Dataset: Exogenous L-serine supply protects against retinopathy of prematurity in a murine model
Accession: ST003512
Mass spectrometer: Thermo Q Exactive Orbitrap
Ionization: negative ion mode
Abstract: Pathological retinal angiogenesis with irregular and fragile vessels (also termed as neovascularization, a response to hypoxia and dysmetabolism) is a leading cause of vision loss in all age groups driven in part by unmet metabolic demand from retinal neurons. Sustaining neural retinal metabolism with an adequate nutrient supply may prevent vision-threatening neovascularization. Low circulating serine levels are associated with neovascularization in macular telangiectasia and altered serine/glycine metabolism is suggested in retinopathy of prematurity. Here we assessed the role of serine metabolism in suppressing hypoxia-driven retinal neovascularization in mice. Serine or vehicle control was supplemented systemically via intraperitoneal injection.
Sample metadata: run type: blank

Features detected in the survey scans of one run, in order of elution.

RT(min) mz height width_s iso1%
12.91 84.455 1.4e4 13 -
12.91 185.891 1.3e4 13 -
12.91 276.841 1.1e4 15 -
12.91 353.860 9.9e3 19 -
12.91 462.182 8.9e3 19 -
12.91 88.889 7.8e3 7 -
12.91 89.817 7.6e3 20 -
12.91 96.696 7.4e3 17 -
12.91 78.787 6.5e3 16 -
12.91 261.835 6.2e3 13 -
12.91 275.088 5.8e3 6 -
12.93 78.364 1.5e4 15 -
12.93 88.465 1.3e4 19 -
12.93 338.853 1.2e4 13 -
12.93 69.898 1.0e4 11 -
12.93 437.166 9.6e3 19 -
12.93 279.593 9.6e3 9 -
12.93 157.271 9.5e3 15 -
12.93 255.893 8.6e3 11 -
12.93 629.080 7.4e3 22 -
12.93 494.801 7.3e3 15 -
12.93 316.859 6.9e3 12 -
12.93 111.055 6.1e3 31 -
12.95 98.972 1.7e4 19 -
12.95 232.873 1.4e4 15 -
12.95 84.456 1.3e4 7 -
12.95 334.869 1.3e4 17 -
12.95 100.654 1.2e4 13 -
12.95 78.364 1.1e4 20 -
12.95 98.937 1.1e4 15 -
12.95 434.824 1.0e4 8 -
12.95 88.466 1.0e4 16 -
12.95 238.879 9.9e3 15 -
12.95 472.781 9.6e3 13 -
12.95 107.024 9.5e3 13 -
12.95 115.546 9.2e3 15 -
12.95 260.838 9.2e3 13 -
12.95 187.166 9.1e3 15 -
12.95 414.835 8.7e3 13 -
12.95 69.872 8.1e3 15 -
12.95 134.008 8.0e3 13 -
12.95 450.799 7.2e3 11 -
12.95 82.569 6.7e3 9 -
12.95 394.836 6.6e3 9 -
12.95 69.035 6.2e3 31 -
12.95 82.983 5.7e3 15 -
12.95 234.879 5.7e3 15 -
12.95 93.183 5.5e3 12 -
12.98 314.870 1.8e4 23 -
12.98 174.977 1.4e4 19 -
12.98 78.363 1.3e4 15 -
12.98 221.808 1.3e4 20 -
12.98 330.850 1.2e4 15 -
12.98 69.898 1.2e4 13 -
12.98 450.790 1.1e4 15 -
12.98 285.009 1.1e4 19 -
12.98 134.006 9.1e3 24 -
12.98 428.818 8.9e3 12 -
12.98 206.836 8.1e3 37 -
12.98 91.718 7.8e3 15 -
12.98 226.470 7.7e3 9 -
12.98 81.548 7.3e3 9 -
12.98 95.193 6.7e3 9 -
12.98 67.031 6.6e3 13 -
12.98 88.430 6.5e3 15 -
12.98 121.616 6.3e3 20 -
12.98 322.789 6.1e3 7 -
12.98 220.178 5.5e3 22 -
12.98 243.099 5.4e3 12 -
13.00 134.915 1.8e4 16 -
13.00 84.455 1.3e4 20 -
13.00 134.007 9.9e3 15 -
13.00 103.039 9.9e3 60 -
13.00 225.088 9.7e3 9 -
13.00 217.908 9.7e3 16 -
13.00 682.930 9.6e3 9 -
13.00 119.060 9.2e3 12 -
13.00 88.464 7.7e3 20 -
13.00 255.902 7.6e3 24 -
13.00 488.959 7.3e3 5 -
13.00 78.333 7.1e3 23 -
13.00 279.595 6.3e3 23 -
13.00 115.547 6.2e3 9 -
13.00 332.837 5.8e3 7 -
13.02 152.916 2.1e4 17 -
13.02 352.832 2.0e4 16 -
13.02 97.221 1.5e4 15 -
13.02 221.810 1.4e4 16 -
13.02 96.697 1.3e4 13 -
13.02 237.882 1.1e4 12 -
13.02 100.654 1.1e4 7 -
13.02 78.365 9.9e3 15 -
13.02 115.547 9.2e3 7 -
13.02 69.899 8.8e3 15 -
13.02 157.272 8.5e3 12 -
13.02 87.298 8.1e3 19 -
13.02 396.824 7.8e3 13 -
13.02 905.878 7.6e3 16 -
13.02 78.394 7.4e3 13 -
13.02 412.843 7.1e3 11 -
13.02 67.334 6.5e3 17 -
13.02 187.890 6.3e3 11 -
13.02 78.334 5.9e3 13 -
13.04 294.886 2.0e4 17 -
13.04 456.807 1.8e4 15 -
13.04 213.088 1.3e4 18 -
13.04 173.082 1.2e4 12 -
13.04 106.060 1.0e4 22 -
13.04 173.046 1.0e4 12 -
13.04 573.840 9.9e3 7 -
13.04 119.024 9.8e3 32 -
13.04 212.093 9.7e3 30 -
13.04 197.884 9.5e3 7 -
13.04 218.913 9.3e3 16 -
13.04 166.061 7.6e3 19 -
13.04 81.952 7.5e3 16 -
13.04 188.056 7.5e3 9 -
13.04 135.066 5.9e3 30 -
13.07 80.964 2.9e4 45 -
13.07 119.039 9.2e3 26 -
13.07 423.151 7.7e3 20 -
13.07 285.270 5.6e3 9 -
13.09 336.867 1.5e4 7 -
13.09 238.890 1.4e4 7 -
13.09 218.943 1.0e4 19 -
13.09 158.933 7.0e3 13 -
13.09 232.892 6.1e3 25 -
13.09 356.851 5.7e3 10 -
13.09 296.921 5.4e3 7 -
13.11 356.040 3.0e4 9 17
13.11 238.900 1.2e4 30 -
13.11 312.971 9.8e3 12 -
13.11 276.885 9.1e3 8 -
13.11 274.896 7.9e3 40 -
13.11 336.877 7.4e3 18 -
13.11 350.891 6.8e3 11 -
13.13 196.894 3.8e4 23 -
13.13 274.871 2.0e4 26 -
13.13 330.891 1.8e4 12 -
13.13 253.913 1.3e4 11 -
13.13 271.924 9.7e3 12 -
13.13 272.921 7.9e3 10 -
13.16 194.945 3.5e4 22 -
13.16 228.920 3.4e4 11 -
13.16 237.988 1.1e4 15 -
13.16 129.018 1.0e4 23 -
13.16 174.087 1.0e4 8 -
13.16 259.960 8.8e3 14 -
13.16 366.926 8.6e3 11 -
13.16 374.846 8.5e3 12 -
13.16 356.861 7.4e3 34 -
13.16 154.974 7.1e3 14 -
13.16 409.144 6.6e3 14 -
13.18 176.935 3.0e4 22 -
13.18 80.964 2.2e4 8 -
13.18 259.970 1.5e4 18 -
13.18 173.008 1.4e4 16 -
13.18 131.081 1.4e4 10 -
13.18 209.029 1.1e4 44 -
13.18 287.952 1.0e4 12 -
13.18 186.964 8.9e3 10 -
13.18 195.991 7.3e3 14 -
13.18 314.905 6.9e3 21 -
13.18 334.879 6.7e3 18 -
13.20 288.949 3.7e4 14 -
13.20 133.013 3.5e4 88 -
13.20 217.988 3.3e4 15 -
13.20 236.902 2.7e4 21 -
13.20 314.879 2.5e4 18 -
13.20 259.022 1.5e4 11 -
13.20 386.033 1.3e4 8 -
13.20 297.954 1.0e4 16 -
13.20 426.879 8.9e3 18 -
13.20 350.898 6.8e3 19 -
13.20 210.971 5.9e3 12 -
13.22 133.990 2.5e4 242 -
13.22 140.982 2.0e4 8 -
13.22 262.952 1.9e4 18 -
13.22 276.894 1.7e4 37 -
13.22 156.935 1.6e4 27 -
13.22 118.997 1.4e4 37 -
13.22 340.930 1.0e4 30 -
13.22 296.869 6.4e3 16 -
13.22 174.904 5.6e3 19 -
13.22 87.007 5.3e3 37 -
13.25 165.039 2.2e4 66 -
13.25 295.965 1.8e4 18 -
13.25 149.008 1.0e4 43 -
13.25 118.950 6.9e3 85 -
13.25 135.055 5.8e3 28 -
13.27 254.920 1.6e4 26 -
13.27 176.942 1.6e4 23 -
13.29 94.996 2.7e4 11 -
13.29 216.927 2.7e4 41 -
13.29 76.981 6.8e3 39 -
13.29 293.178 6.5e3 55 -
13.32 313.890 1.4e4 39 -
13.32 299.148 9.2e3 50 -
13.32 163.024 9.2e3 37 -
13.32 176.950 8.9e3 29 -
13.32 372.857 8.8e3 37 -
13.32 205.071 8.7e3 92 -
13.32 426.888 6.1e3 34 -
13.34 294.879 2.0e4 34 -
13.34 236.909 1.7e4 28 -
13.34 341.195 1.6e4 51 -
13.34 258.949 1.4e4 32 -
13.34 246.949 1.1e4 36 -
13.34 136.961 8.3e3 66 -
13.34 408.878 7.6e3 40 -
13.34 183.010 7.3e3 66 -
13.34 270.934 6.6e3 36 -
13.34 219.050 6.3e3 36 -
13.34 223.045 5.7e3 33 -
13.34 174.987 5.5e3 39 -
13.36 235.912 2.5e4 37 -
13.36 253.923 2.4e4 32 24
13.36 80.964 2.4e4 12 -
13.36 471.117 1.6e4 70 -
13.36 198.982 1.6e4 34 -
13.36 514.167 8.3e3 41 -
13.36 261.072 7.4e3 14 -
13.36 345.129 7.4e3 48 -
13.36 96.985 7.0e3 33 -
13.36 285.019 6.7e3 36 -
13.36 577.126 6.7e3 48 -
13.38 175.945 2.3e4 37 -
13.38 348.911 1.5e4 40 -
13.38 189.039 1.3e4 15 -
13.38 316.877 6.6e3 32 -
13.38 165.077 5.9e3 70 -
13.41 156.943 1.6e4 28 -
13.41 390.868 1.3e4 28 -
13.41 95.975 7.9e3 51 -
13.41 106.020 7.6e3 29 -
13.41 238.909 5.9e3 29 -
13.41 96.951 5.4e3 12 -
13.43 120.055 2.5e4 67 -
13.43 425.080 1.3e4 11 -
13.43 161.045 7.3e3 32 -
13.43 210.077 7.3e3 41 -
13.43 341.205 6.3e3 48 -
13.43 185.082 6.3e3 7 -
13.45 132.029 9.8e3 40 -
13.45 119.024 6.9e3 18 -
13.45 338.886 6.0e3 39 -
13.45 213.011 5.8e3 43 -
13.48 80.964 2.4e4 46 -
13.48 94.963 2.4e4 25 -
13.48 314.887 1.1e4 33 -
13.48 190.034 5.5e3 30 -
13.50 214.938 1.2e4 124 -
13.50 149.046 1.2e4 12 -
13.50 106.059 8.9e3 26 -
13.50 228.088 7.4e3 30 -
13.50 161.082 6.7e3 62 -
13.50 174.066 5.9e3 41 -
13.52 500.151 9.0e3 61 -
13.52 172.917 7.1e3 8 -
13.52 309.152 6.7e3 59 -
13.52 224.915 6.3e3 146 -
13.52 353.215 5.7e3 84 -
13.55 274.905 1.5e4 92 -
13.55 158.943 8.9e3 63 -
13.55 230.903 8.9e3 88 -
13.55 563.111 7.9e3 37 -
13.55 227.005 6.8e3 75 -
13.55 157.013 6.4e3 11 -
13.55 218.910 5.4e3 68 -
13.57 94.996 3.5e4 15 -
13.57 175.023 1.9e4 21 -
13.57 172.997 1.2e4 18 -
13.57 119.039 1.2e4 29 -
13.57 76.981 9.6e3 30 -
13.57 298.876 6.0e3 68 -
13.59 156.943 2.6e4 17 -
13.59 175.061 1.3e4 10 -
13.59 154.981 6.7e3 15 -
13.59 84.453 5.7e3 39 -
13.59 78.973 5.5e3 32 -
13.61 513.164 2.8e4 88 -
13.61 147.028 1.4e4 33 -
13.61 205.034 1.1e4 28 -
13.64 94.962 3.3e4 10 -
13.64 116.982 1.1e4 36 -
13.64 136.948 6.0e3 41 -
13.66 74.992 1.0e4 8 -
13.66 591.142 5.5e3 83 -
13.66 209.008 5.4e3 8 -
13.68 419.088 1.6e4 43 -
13.68 146.044 1.6e4 48 -
13.68 267.071 1.2e4 70 -
13.68 102.055 7.7e3 91 -
13.71 486.135 9.7e3 43 -
13.71 78.364 6.8e3 48 -
13.71 119.024 5.3e3 12 -
13.73 633.126 1.1e4 8 -
13.75 305.068 2.2e4 10 -
13.75 128.034 7.7e3 69 -
13.80 175.061 1.3e4 12 -
13.80 192.918 1.0e4 145 -
13.80 149.045 7.8e3 14 -
13.80 161.045 7.6e3 11 -
13.80 106.060 6.3e3 19 -
13.80 221.810 5.8e3 40 -
13.80 109.990 5.5e3 121 -
13.80 204.088 5.5e3 23 -
13.80 179.055 5.4e3 8 -
13.82 201.077 5.6e3 25 -
13.84 147.028 1.2e4 19 -
13.84 236.920 1.2e4 90 -
13.87 111.007 2.2e4 46 -
13.87 486.136 7.3e3 22 -
13.89 172.998 1.6e4 15 -
13.89 210.930 1.2e4 190 -
13.89 119.039 1.2e4 18 -
13.89 193.034 7.3e3 95 -
13.89 241.058 6.7e3 17 -
13.89 78.973 5.8e3 30 -
13.89 374.864 5.4e3 103 -
13.89 442.016 5.4e3 25 -
13.91 117.018 1.6e4 14 -
13.91 96.055 6.1e3 66 -
13.94 131.035 2.6e4 7 -
13.94 313.174 7.2e3 56 -
13.94 84.455 6.8e3 54 -
13.94 221.059 5.7e3 8 -
13.96 94.995 2.2e4 14 -
13.96 118.992 1.2e4 8 -
13.98 172.915 2.0e4 10 -
13.98 274.890 6.8e3 39 -
13.98 176.942 5.4e3 23 -
14.05 119.039 1.2e4 10 -
14.05 149.046 7.2e3 19 -
14.05 124.006 6.6e3 48 -
14.07 118.993 1.2e4 28 -
14.07 76.957 9.5e3 25 -
14.07 76.981 9.2e3 21 -
14.07 154.912 8.5e3 10 -
14.07 99.019 6.4e3 41 -
14.07 136.948 5.9e3 41 -
14.10 134.046 1.1e4 40 -
14.10 175.061 8.0e3 18 -
14.10 272.869 6.6e3 87 -
14.12 84.454 6.8e3 24 -
14.12 214.913 5.4e3 8 -
14.14 172.916 2.1e4 10 -
14.17 256.895 1.9e4 120 -
14.17 203.019 7.3e3 10 -
14.19 76.981 1.1e4 19 -
14.19 154.981 1.0e4 19 -
14.21 119.039 1.2e4 13 -
14.21 224.877 6.9e3 33 -
14.24 144.055 9.7e3 21 -
14.24 175.061 9.3e3 10 -
14.24 284.056 7.4e3 10 -
14.26 221.811 5.6e3 30 -
14.28 84.456 6.3e3 18 -
14.28 313.174 5.8e3 112 -
14.30 94.997 2.6e4 11 -
14.30 172.999 1.2e4 10 -
14.30 119.040 8.3e3 10 -
14.30 76.981 6.8e3 10 -
14.30 177.039 5.8e3 51 -
14.30 114.900 5.7e3 109 -
14.33 80.964 2.8e4 156 -
14.33 147.028 1.2e4 10 -
14.33 78.364 5.9e3 57 -
14.33 100.039 5.9e3 48 -
14.37 129.018 1.0e4 28 -
14.37 216.920 7.4e3 17 -
14.40 210.077 5.5e3 16 -
14.42 175.061 1.1e4 5 -
14.42 149.046 9.7e3 11 -
14.42 294.895 5.8e3 161 -
14.44 198.990 1.5e4 83 -
14.47 76.981 1.2e4 36 -
14.47 228.914 1.1e4 59 -
14.47 257.960 5.6e3 26 -
14.49 314.898 6.5e3 33 -
14.56 216.921 8.7e3 26 -
14.56 136.990 5.5e3 95 -
14.58 147.028 1.1e4 14 -
14.63 114.933 2.2e4 77 -
14.63 121.020 6.5e3 36 -
14.63 149.045 5.9e3 14 -
14.65 74.993 1.2e4 80 -
14.67 147.028 1.1e4 63 -
14.67 76.981 1.0e4 26 -
14.67 316.877 6.3e3 135 -
14.67 173.961 6.2e3 39 -
14.72 258.902 7.2e3 124 -
14.74 118.993 1.2e4 56 -
14.74 154.982 1.0e4 26 -
14.74 116.905 5.7e3 23 -
14.79 216.829 6.6e3 17 -
14.81 147.066 1.7e4 39 -
14.81 175.061 1.4e4 6 -
14.81 149.045 9.2e3 6 -
14.81 96.055 6.9e3 72 -
